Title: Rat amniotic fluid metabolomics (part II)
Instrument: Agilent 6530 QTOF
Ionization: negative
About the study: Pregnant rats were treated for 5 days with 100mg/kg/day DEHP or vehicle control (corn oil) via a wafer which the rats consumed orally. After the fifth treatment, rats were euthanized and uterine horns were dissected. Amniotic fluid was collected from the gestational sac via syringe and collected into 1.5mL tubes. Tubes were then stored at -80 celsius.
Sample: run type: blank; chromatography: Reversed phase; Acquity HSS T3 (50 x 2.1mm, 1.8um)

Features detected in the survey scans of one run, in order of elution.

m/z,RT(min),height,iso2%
506.265,20.36,9.0e3,-
548.232,20.36,8.9e3,19
578.265,20.36,8.5e3,13
484.283,20.36,7.7e3,39
919.602,20.36,5.8e3,24
584.281,20.36,4.9e3,-
646.251,20.36,3.6e3,14
574.251,20.36,2.3e3,-
568.240,20.36,2.1e3,38
547.228,20.36,1.5e3,-
257.819,20.37,1.6e3,-
162.839,20.37,2.2e3,-
495.263,20.38,1.5e3,-
528.179,20.41,6.3e3,-
608.344,20.42,6.8e3,11
491.289,20.42,1.6e3,-
405.229,20.42,2.2e3,-
465.237,20.43,1.6e3,-
453.286,20.44,9.5e3,-
443.257,20.44,5.6e3,44
475.268,20.44,3.9e3,-
537.240,20.44,1.6e3,-
241.181,20.45,3.4e3,-
604.325,20.46,3.2e3,21
249.149,20.47,1.8e3,-
295.190,20.49,2.9e3,28
503.321,20.49,1.9e3,-
243.196,20.50,3.9e3,-
549.268,20.50,2.8e3,-
516.284,20.54,1.4e3,-
427.261,20.55,3.0e3,34
499.293,20.56,5.8e3,-
459.274,20.56,5.3e3,-
510.269,20.56,2.1e3,-
521.244,20.56,1.8e3,-
377.269,20.57,1.6e3,-
298.943,20.57,1.5e3,-
224.563,20.60,1.7e3,-
625.361,20.61,6.1e3,16
566.278,20.61,1.5e3,-
136.890,20.61,1.4e3,-
625.358,20.62,6.3e3,15
166.924,20.62,1.9e3,-
146.929,20.62,1.4e3,-
280.622,20.62,1.7e3,-
269.212,20.65,1.9e3,-
307.191,20.68,1.6e3,-
372.901,20.68,1.6e3,-
589.300,20.69,1.8e3,-
604.326,20.70,1.9e3,-
215.870,20.70,1.5e3,-
233.862,20.72,1.7e3,-
548.231,20.72,5.1e3,-
646.253,20.72,3.0e3,-
201.889,20.72,1.8e3,-
606.338,20.72,1.7e3,-
279.866,20.72,1.6e3,-
578.265,20.73,4.6e3,-
897.620,20.73,4.4e3,-
584.284,20.73,3.3e3,-
343.994,20.73,2.1e3,-
919.606,20.73,1.7e3,-
315.254,20.74,6.1e3,-
506.266,20.74,5.4e3,35
285.207,20.74,3.5e3,-
479.303,20.74,2.1e3,-
574.254,20.74,1.5e3,-
367.193,20.77,5.2e3,-
205.840,20.78,1.8e3,-
164.927,20.79,5.1e3,-
611.379,20.80,3.7e3,-
309.205,20.81,1.8e3,-
445.295,20.82,3.0e3,-
597.363,20.82,1.9e3,-
620.345,20.83,1.8e3,25
620.339,20.84,1.8e3,-
431.316,20.85,6.7e3,8
341.268,20.85,1.7e3,-
607.347,20.86,1.5e3,-
293.210,20.87,3.8e3,-
606.340,20.88,1.7e3,-
584.356,20.88,1.5e3,-
378.917,20.91,1.7e3,-
248.961,20.93,1.8e3,-
316.941,20.93,1.5e3,-
243.195,20.94,1.6e3,-
519.318,20.96,3.2e3,-
578.312,20.97,1.4e3,-
453.235,20.98,1.5e3,-
293.212,20.98,6.0e3,-
377.243,21.01,3.1e3,-
483.297,21.02,2.0e3,-
413.289,21.03,3.5e3,-
345.242,21.03,1.8e3,-
468.331,21.03,2.7e3,-
279.232,21.04,3.5e3,-
377.254,21.06,3.4e3,-
295.227,21.07,6.6e3,-
304.914,21.08,3.0e3,-
102.953,21.08,3.0e3,-
